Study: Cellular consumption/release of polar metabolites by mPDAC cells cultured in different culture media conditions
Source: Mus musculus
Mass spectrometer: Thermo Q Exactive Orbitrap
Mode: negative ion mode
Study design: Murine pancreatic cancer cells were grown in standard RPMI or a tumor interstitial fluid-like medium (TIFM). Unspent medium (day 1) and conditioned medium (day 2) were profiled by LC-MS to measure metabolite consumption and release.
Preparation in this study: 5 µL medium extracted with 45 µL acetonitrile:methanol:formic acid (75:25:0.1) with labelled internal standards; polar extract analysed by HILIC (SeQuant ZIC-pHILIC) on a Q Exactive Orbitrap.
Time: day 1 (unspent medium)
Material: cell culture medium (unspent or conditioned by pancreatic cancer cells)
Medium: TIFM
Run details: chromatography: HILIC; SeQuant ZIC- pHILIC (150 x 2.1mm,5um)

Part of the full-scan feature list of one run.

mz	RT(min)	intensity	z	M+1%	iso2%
259.973	11.16	5.9e4	-	-	-
297.958	11.16	4.5e4	-	-	-
141.010	11.16	2.7e4	-	-	-
314.883	11.18	1.8e5	-	-	-
332.893	11.18	7.3e4	-	-	-
248.010	11.18	4.3e4	-	-	-
357.951	11.18	3.4e4	-	-	-
455.928	11.20	4.0e4	-	-	-
279.024	11.20	2.2e4	-	-	-
334.022	11.20	2.0e4	-	-	-
149.996	11.20	2.0e4	-	-	-
116.073	11.20	1.9e4	-	-	-
335.968	11.22	1.0e5	-	-	-
96.985	11.22	4.7e4	-	-	-
104.004	11.22	3.3e4	-	-	-
672.944	11.22	3.0e4	-	-	-
553.906	11.22	2.4e4	-	-	-
653.847	11.22	2.3e4	-	-	-
334.958	11.22	2.1e4	-	-	-
194.939	11.24	1.1e5	-	-	-
629.903	11.24	8.0e4	-	-	-
433.946	11.24	6.4e4	-	-	-
749.865	11.24	4.0e4	-	-	-
651.884	11.24	3.6e4	-	-	-
197.897	11.24	3.0e4	-	-	-
87.046	11.24	2.8e4	-	-	-
194.998	11.24	2.4e4	-	-	-
194.902	11.24	1.9e4	-	-	-
334.882	11.26	2.6e5	-	-	-
98.975	11.26	2.0e5	-	-	-
322.047	11.26	1.2e5	-	-	-
531.923	11.26	1.0e5	-	-	-
180.953	11.26	9.4e4	-	-	-
200.945	11.26	6.6e4	-	-	-
132.947	11.26	5.3e4	-	-	-
135.946	11.26	4.5e4	-	-	-
178.942	11.26	3.7e4	-	-	-
522.946	11.26	3.5e4	-	-	-
212.892	11.26	2.4e4	-	-	-
118.952	11.28	1.9e5	-	-	-
103.005	11.28	1.1e5	-	-	-
727.881	11.28	5.4e4	-	-	-
392.908	11.28	4.4e4	-	-	-
158.927	11.28	4.4e4	-	-	-
450.090	11.28	4.0e4	-	-	-
185.966	11.28	2.9e4	-	-	-
414.849	11.30	1.2e5	-	-	-
136.963	11.30	9.5e4	-	-	-
586.859	11.30	9.4e4	-	-	-
706.821	11.30	6.4e4	-	-	-
96.957	11.30	4.3e4	-	-	-
610.807	11.32	2.6e5	-	-	-
96.967	11.32	2.2e5	-	-	-
96.961	11.32	1.2e5	-	-	-
140.978	11.32	7.6e4	-	-	-
201.978	11.32	7.0e4	-	-	-
136.951	11.32	4.4e4	-	-	-
423.968	11.32	4.3e4	-	-	-
292.909	11.32	3.8e4	-	-	-
496.867	11.32	3.5e4	-	-	-
194.922	11.32	3.0e4	-	-	-
72.993	11.32	2.9e4	-	-	-
198.920	11.32	2.7e4	-	-	-
78.957	11.32	2.1e4	-	-	-
608.841	11.34	1.1e5	-	-	-
96.980	11.34	9.6e4	-	-	-
96.957	11.34	4.3e4	-	-	-
474.816	11.34	3.7e4	-	-	-
326.063	11.34	3.6e4	-	-	-
80.966	11.34	3.6e4	-	-	-
91.031	11.34	3.2e4	-	-	-
82.030	11.34	2.2e4	-	-	-
328.971	11.36	1.9e5	-	-	-
71.014	11.36	1.5e5	-	-	-
168.992	11.36	1.4e5	-	-	-
216.930	11.36	1.4e5	-	-	-
97.975	11.36	3.7e4	-	-	-
458.856	11.36	3.2e4	-	-	-
166.995	11.36	3.0e4	-	-	-
412.886	11.38	2.2e5	-	-	-
432.860	11.38	1.9e5	-	-	-
96.974	11.38	1.5e5	-	-	-
510.863	11.38	1.5e5	-	-	-
137.034	11.38	1.2e5	-	-	-
266.970	11.38	7.8e4	-	-	-
352.917	11.38	7.2e4	-	-	-
728.802	11.38	3.5e4	-	-	-
108.137	11.38	2.8e4	-	-	-
534.808	11.40	4.5e4	-	-	-
195.016	11.40	4.4e4	-	-	-
350.364	11.40	4.3e4	-	-	-
92.471	11.40	4.2e4	-	-	-
125.025	11.40	4.1e4	-	-	-
197.527	11.40	3.4e4	-	-	-
96.985	11.40	3.3e4	-	-	-
85.251	11.40	2.9e4	-	-	-
176.458	11.40	2.8e4	-	-	-
133.031	11.42	1.8e5	-	-	-
365.016	11.42	6.1e4	-	-	-
278.040	11.42	5.9e4	-	-	-
